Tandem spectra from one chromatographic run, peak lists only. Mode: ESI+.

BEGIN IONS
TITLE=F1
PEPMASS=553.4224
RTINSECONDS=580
167.0670 29
181.0851 79
193.0826 36
195.1006 33
207.1736 40
231.1961 50
235.1275 32
264.9272 31
291.1260 32
300.1369 36
305.1628 43
309.1843 31
341.1749 40
349.1929 40
352.2110 29
361.2451 34
362.9261 32
374.9066 30
379.2515 62
420.2220 33
439.2675 100
440.2784 30
452.4901 39
492.1427 39
504.4097 38
532.4988 29
534.5134 37
543.3914 32
550.3568 33
550.6282 69
551.3153 32
551.3541 54
551.4030 51
551.5010 33
551.6276 39
551.8854 38
END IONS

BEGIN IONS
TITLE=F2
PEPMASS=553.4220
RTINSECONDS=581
123.0463 36
166.1090 45
179.0703 41
183.0234 47
186.1184 44
221.1146 38
223.1324 38
226.9589 36
234.1795 36
235.1030 40
235.1386 48
237.1147 38
264.1763 53
291.1463 36
309.1660 100
311.1809 38
313.2728 36
314.3055 39
359.2396 36
363.2673 69
375.2147 42
405.2540 38
427.6820 40
437.2531 44
439.2696 45
538.3520 42
542.3898 57
544.3917 47
545.9544 36
550.6292 77
550.8375 42
550.9035 39
551.0477 51
551.3540 73
551.6417 38
551.8955 59
END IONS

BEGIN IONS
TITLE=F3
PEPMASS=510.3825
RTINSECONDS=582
74.0579 22
110.0347 19
177.1096 22
203.2178 26
210.1168 23
211.0726 19
218.8701 17
235.0572 17
236.1322 18
243.1796 26
254.1415 24
265.1053 23
265.1369 18
288.9268 19
295.1508 21
297.1693 17
298.1683 18
329.1438 18
329.2448 24
336.2533 19
338.7975 18
371.1634 26
373.7208 24
396.2007 19
410.4818 35
437.2649 19
440.1530 19
442.8729 18
474.5019 18
474.8010 20
499.3571 22
499.8500 18
507.2959 23
507.8652 18
508.3668 32
508.5795 100
END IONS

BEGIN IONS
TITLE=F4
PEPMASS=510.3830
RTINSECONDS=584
163.1171 16
181.0844 12
189.1464 13
191.9037 14
195.1320 17
202.0311 12
209.1172 12
221.1544 12
223.1357 16
226.9483 19
232.1348 14
242.2837 13
263.1641 15
265.1474 19
281.1337 13
306.1646 13
311.1879 14
316.6804 12
318.2083 12
329.1979 13
329.2340 14
380.1331 14
410.2681 12
410.4938 14
412.4756 12
431.8604 14
446.8092 13
469.2159 12
476.4585 14
499.8706 14
507.3093 12
508.2374 12
508.5461 40
508.5832 100
END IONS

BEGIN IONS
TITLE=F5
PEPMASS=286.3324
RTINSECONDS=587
102.9985 80
103.0772 82
109.1018 80
135.1146 82
139.9657 88
163.1530 78
177.1496 78
187.1761 73
192.1885 67
216.0566 100
251.1059 73
263.8922 80
284.2947 80
END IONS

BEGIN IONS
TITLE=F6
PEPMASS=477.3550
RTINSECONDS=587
125.0631 37
128.0941 34
226.9487 26
237.1059 26
242.2841 35
260.9012 29
270.3046 30
294.9069 27
307.1232 28
358.1812 33
365.1986 34
366.1974 31
391.1442 28
393.2207 28
421.8351 29
432.1051 39
468.6609 26
474.3162 29
474.4576 25
474.8208 31
475.3316 100
475.3741 28
END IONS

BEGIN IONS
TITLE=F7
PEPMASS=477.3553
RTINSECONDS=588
137.0527 36
153.0568 63
158.9588 33
171.0667 39
177.1178 27
193.0496 27
223.0851 27
232.1382 30
233.7416 32
235.0636 29
249.1235 33
250.1137 28
256.3001 27
262.7524 45
280.1608 36
284.8192 39
284.9233 36
285.0005 27
286.0831 33
308.1491 30
319.8897 29
331.2339 36
331.8390 27
335.0836 26
365.1942 58
429.4084 29
438.3813 30
458.3289 27
458.9638 44
462.3888 31
463.4162 27
474.2945 36
474.4770 38
475.3240 100
475.4865 56
END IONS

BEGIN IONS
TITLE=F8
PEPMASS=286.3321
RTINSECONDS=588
141.1641 34
146.1168 23
159.1069 36
170.9158 24
172.9168 45
187.1788 29
229.1647 26
261.0555 19
268.3030 25
284.1379 27
284.2888 100
284.3526 27
END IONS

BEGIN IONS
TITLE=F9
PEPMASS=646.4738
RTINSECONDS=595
181.0529 45
196.0827 51
207.1022 45
207.1423 42
217.0986 43
226.9568 70
234.1485 50
260.1075 41
263.1230 41
280.1544 73
347.3027 42
360.9196 46
378.9004 62
412.2815 40
424.9253 43
433.2341 40
435.2302 50
442.8764 50
443.9052 45
444.8880 44
446.7940 55
450.8111 50
451.2233 46
474.2763 43
476.3238 48
477.3361 42
478.3191 49
576.3763 50
582.8286 46
586.4111 64
614.3906 43
642.9396 53
643.3887 44
643.4644 45
643.8964 46
644.4122 100
END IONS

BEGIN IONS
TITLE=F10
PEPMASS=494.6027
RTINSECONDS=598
118.1606 28
156.9879 32
159.0789 27
165.0924 34
172.1716 34
197.1093 25
208.1342 24
226.8299 33
226.9533 100
250.1981 32
270.3171 54
283.1488 34
288.9274 59
289.7761 37
293.8889 24
306.1713 25
314.8134 30
334.2501 28
335.3706 31
354.3722 24
357.1343 25
362.9279 42
367.7365 39
373.2706 26
379.9117 36
387.1711 27
392.2104 30
393.2554 39
423.3025 27
435.3362 30
437.3145 28
487.8127 32
491.2994 24
492.5501 90
END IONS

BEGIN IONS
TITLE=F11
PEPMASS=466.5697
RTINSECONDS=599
125.0519 55
128.9601 42
153.0517 70
184.8936 42
210.1173 46
227.1149 44
230.1022 47
230.9027 42
234.1126 45
235.1305 41
239.1259 47
242.2867 100
244.9452 45
255.1544 55
263.1635 40
265.9581 43
266.1463 54
295.2176 57
307.1891 41
314.1645 42
319.2314 56
334.8210 41
367.2448 42
375.8510 53
391.2776 49
394.8515 41
424.1589 60
424.9994 50
461.5159 40
462.1616 40
463.1982 44
463.2744 52
463.3076 69
463.7879 51
464.2856 63
464.3456 41
END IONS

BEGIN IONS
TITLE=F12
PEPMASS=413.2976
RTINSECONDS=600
152.1963 14
171.0052 18
181.1146 15
189.0206 19
208.1430 14
209.0396 14
244.0057 19
256.0961 17
278.2156 18
301.1450 63
310.2089 12
323.2254 19
326.7765 18
333.3336 14
366.2922 15
369.2379 15
371.1650 24
373.1670 10
394.9622 14
410.3529 17
410.4214 15
410.4722 94
411.2992 16
411.4706 100
END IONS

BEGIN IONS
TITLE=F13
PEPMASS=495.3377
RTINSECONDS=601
158.9654 25
160.9187 33
181.0822 26
226.9526 100
243.2755 30
251.1684 25
252.1342 23
268.3089 24
270.3168 30
281.1434 32
281.1968 25
283.1320 30
284.8185 25
295.1420 26
303.2018 25
314.8733 23
334.2529 47
355.1967 26
360.3177 25
362.3323 29
362.9220 67
368.0646 24
390.9544 23
392.9870 25
393.2553 27
409.6916 23
413.2861 31
422.6885 33
448.2122 23
451.3559 26
475.3382 26
475.3990 23
487.4172 27
492.5462 40
493.2815 27
493.4715 24
END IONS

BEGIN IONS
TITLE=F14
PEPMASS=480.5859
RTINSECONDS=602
152.9063 8
153.0589 6
155.8904 9
189.0149 6
197.0562 8
214.0515 8
225.1160 6
228.2765 9
238.1573 7
240.2653 12
242.2959 9
254.1381 6
265.1374 9
275.8011 7
281.1234 7
301.1450 19
312.1043 6
321.1999 6
349.1998 7
371.1630 7
394.2664 7
395.2583 6
413.2069 6
413.2689 100
414.2737 28
415.2714 10
417.9404 7
421.2253 7
461.4982 6
477.3167 26
477.4706 6
478.3178 23
478.4449 6
478.4999 6
END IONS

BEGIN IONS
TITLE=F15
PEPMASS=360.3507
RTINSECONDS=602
81.9887 32
90.9784 42
145.1033 27
158.9656 97
226.9494 100
297.3028 40
324.1880 40
END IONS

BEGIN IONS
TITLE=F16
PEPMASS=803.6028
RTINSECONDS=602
171.0056 2
171.0271 1
189.0174 4
226.9497 1
301.1416 10
302.1427 1
321.3315 1
410.4736 2
413.2670 100
414.2703 30
415.2714 6
416.2676 1
430.9297 1
431.2769 1
466.5363 2
467.5485 1
499.9096 1
END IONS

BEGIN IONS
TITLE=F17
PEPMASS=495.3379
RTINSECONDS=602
125.9722 17
158.9639 41
221.1214 18
223.0873 17
226.9506 100
239.1314 24
242.2553 26
242.2863 18
264.1466 20
269.1501 18
270.3152 18
276.8129 21
280.2397 19
289.9349 21
294.9323 35
295.2510 24
300.8362 23
306.2126 18
346.1165 18
360.3302 37
362.9260 42
362.9630 27
376.7378 19
381.2335 27
381.2659 20
383.2849 18
387.2567 18
394.3011 19
426.1353 20
452.5017 22
460.2803 27
473.7643 19
488.5198 18
489.8048 18
492.5509 21
493.2923 21
END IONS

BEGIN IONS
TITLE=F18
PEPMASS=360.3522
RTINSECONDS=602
158.9642 100
160.0917 27
162.1221 17
170.9178 18
191.1131 22
226.9509 57
227.9501 17
281.8708 19
294.9502 26
315.1378 18
320.2018 18
324.0121 20
341.1704 22
357.1489 17
END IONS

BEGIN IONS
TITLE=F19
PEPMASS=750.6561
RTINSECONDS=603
158.9657 1
171.0063 2
184.8904 1
226.9520 2
228.9622 2
251.1681 1
255.2523 1
277.1771 1
290.9827 1
293.7145 1
301.0606 1
301.1431 13
318.3247 1
320.2446 1
360.3217 5
361.3369 1
364.2948 1
413.2681 100
414.2697 30
414.3409 1
415.2719 5
416.2762 1
431.2726 2
451.2413 1
452.3620 1
457.2630 1
522.5960 1
575.5014 1
681.5257 1
693.3486 2
695.3496 1
707.9776 2
709.2964 2
709.3781 5
710.3881 4
711.3803 2
END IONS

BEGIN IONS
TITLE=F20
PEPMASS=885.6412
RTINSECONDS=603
47.0732 9
200.9574 10
226.9480 20
260.9453 12
270.1041 10
293.0704 9
322.7812 10
339.1381 13
340.1403 15
376.8266 11
388.8493 11
413.2672 52
421.2126 10
428.2120 12
430.9230 12
456.8436 12
475.2596 10
489.8973 10
493.3207 10
494.5673 50
495.3015 100
495.5663 22
496.3023 46
496.3836 10
497.3104 19
498.4051 9
500.5237 10
503.3365 10
517.3104 10
545.2921 12
610.2930 10
674.7744 10
730.1027 10
746.8913 10
770.3349 10
815.5089 10
END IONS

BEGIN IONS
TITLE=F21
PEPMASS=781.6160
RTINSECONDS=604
158.9662 4
171.0070 3
181.0824 6
189.0187 5
190.0204 4
211.0177 4
226.9496 7
250.1103 3
263.1213 3
272.0146 3
274.9134 4
279.1631 4
280.1646 4
288.9134 3
301.1404 12
302.1376 3
309.1416 3
312.7167 3
322.6891 3
371.1650 4
391.2831 81
392.2856 24
413.2679 100
414.2699 31
415.2760 8
423.2661 4
432.2783 4
456.8558 4
477.3495 4
634.8682 4
644.9799 4
646.8264 6
734.7731 3
777.5820 4
778.5555 5
779.5218 5
END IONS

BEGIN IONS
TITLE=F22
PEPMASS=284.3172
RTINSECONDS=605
99.0806 74
123.9221 51
128.8993 51
140.1212 51
149.1363 63
151.1550 69
158.9890 60
161.8189 61
192.9280 54
196.9757 51
201.1246 66
219.2120 50
239.9083 73
240.9696 51
242.0983 73
266.2896 100
268.3194 51
END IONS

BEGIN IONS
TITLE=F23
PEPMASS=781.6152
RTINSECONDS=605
91.9167 6
158.9646 15
171.0079 9
171.9423 7
189.0099 7
245.0826 7
272.1987 7
301.1396 20
306.8914 7
307.1616 7
311.2621 7
320.8656 7
336.0568 7
348.1679 9
367.1843 7
383.4110 7
390.1572 6
391.2826 55
392.2852 19
393.2987 7
394.4488 7
410.4784 7
413.2679 100
414.2713 24
415.2735 10
430.1964 7
442.8670 10
478.3461 7
523.5900 7
528.8572 9
541.1263 6
546.4203 8
583.5024 7
666.8768 7
778.5937 10
779.5179 9
END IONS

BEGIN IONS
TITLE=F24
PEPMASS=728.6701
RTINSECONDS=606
137.0574 6
158.9689 7
225.0867 10
226.9523 9
239.1138 8
252.8747 11
254.8942 6
265.0765 8
279.1546 12
305.1736 7
320.8605 7
328.1415 6
337.1195 6
343.1333 8
349.1710 7
361.2039 6
362.9329 8
377.2337 6
383.2159 8
391.2827 100
392.2875 42
393.2957 8
402.2600 7
407.9587 10
409.2900 7
413.2813 11
432.3067 6
491.3138 6
524.8292 6
592.8026 10
594.4733 6
601.4650 8
612.4304 7
616.0697 7
685.4458 14
725.4409 7
END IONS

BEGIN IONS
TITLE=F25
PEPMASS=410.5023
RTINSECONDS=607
110.1161 97
153.0589 100
158.1894 69
166.0602 84
173.1154 79
180.1129 62
184.8934 76
272.9438 64
281.2170 60
297.1692 69
301.1410 69
333.3152 60
371.1595 76
374.8253 64
408.8828 79
END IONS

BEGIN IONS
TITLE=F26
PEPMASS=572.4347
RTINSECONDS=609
99.0824 69
115.1073 42
149.0632 53
158.9651 46
173.1521 86
174.1287 45
175.1345 43
202.1227 45
203.1299 45
220.1297 76
231.1204 45
235.1349 85
235.1701 84
237.2465 45
242.0762 49
242.9221 48
248.1295 91
266.1356 43
278.1525 43
288.1162 50
357.0970 43
361.1995 44
362.9307 52
370.7457 43
377.1862 43
400.2457 97
401.2584 56
459.7734 43
460.2713 100
495.2992 50
512.3680 67
528.9982 45
529.8726 51
567.5211 53
569.3124 71
570.7584 51
END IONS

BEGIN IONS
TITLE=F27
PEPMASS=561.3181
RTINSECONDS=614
135.0083 10
158.9714 10
165.0646 8
190.9048 10
192.0805 10
207.1082 10
216.9173 7
226.9592 8
265.1380 7
267.1570 8
288.9254 7
291.8907 8
297.1526 7
302.1951 9
307.1580 8
308.2260 8
330.8611 7
333.2032 9
355.1104 100
356.1133 33
357.1211 24
358.1143 11
374.1214 7
399.2805 8
401.2669 9
422.9064 7
444.1879 41
445.1922 23
449.2459 9
522.4114 7
524.3641 10
558.5616 9
559.0877 8
559.3777 22
559.4283 11
559.5789 15
END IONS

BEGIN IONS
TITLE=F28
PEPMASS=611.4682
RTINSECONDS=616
157.0653 36
168.0482 40
182.9588 37
200.9494 35
208.1085 48
226.9533 100
235.0603 42
256.1087 48
281.1337 39
281.1604 36
283.2628 70
307.2378 45
309.1310 43
311.1071 43
313.1530 47
336.8482 35
336.9337 36
338.1605 46
338.9659 36
339.1454 36
339.1821 37
351.2271 40
379.2414 37
394.3336 40
413.2559 35
424.2735 48
443.9724 36
456.8281 39
472.9298 45
477.3406 36
498.2616 43
587.3673 47
608.7273 55
609.3539 53
609.3986 40
609.4500 39
END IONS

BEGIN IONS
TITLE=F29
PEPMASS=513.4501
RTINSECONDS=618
111.0452 37
117.0926 33
158.9651 53
168.0690 34
187.0399 36
195.1006 38
196.8387 34
221.1368 38
226.9509 100
238.9106 39
244.9485 41
251.1286 42
280.9038 34
282.1424 38
293.1701 33
298.9868 51
306.8929 70
308.8899 34
328.3359 42
337.2430 32
374.8824 33
376.8818 44
397.2592 32
400.9081 38
453.7956 34
462.5126 50
469.7552 59
502.8917 32
510.3348 66
510.5724 58
510.7709 37
510.8023 32
510.8510 100
511.3002 52
511.3658 76
511.5655 65
END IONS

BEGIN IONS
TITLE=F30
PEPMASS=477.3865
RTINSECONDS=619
165.0926 50
177.1627 46
181.0906 51
221.1457 52
256.2650 46
263.1685 100
271.9852 46
277.1780 32
279.1624 46
279.1923 31
308.2014 42
331.1505 32
343.2141 39
361.2263 36
413.2703 30
419.3660 39
475.2220 36
475.3332 66
475.4172 32
475.6558 32
END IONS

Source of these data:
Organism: Cyanobacteria
MS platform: maXis
Preparation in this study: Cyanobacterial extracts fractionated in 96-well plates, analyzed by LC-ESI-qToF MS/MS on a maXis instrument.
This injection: method: LC-ESI-qToF MS/MS, maXis
Project: Cyanobacteria
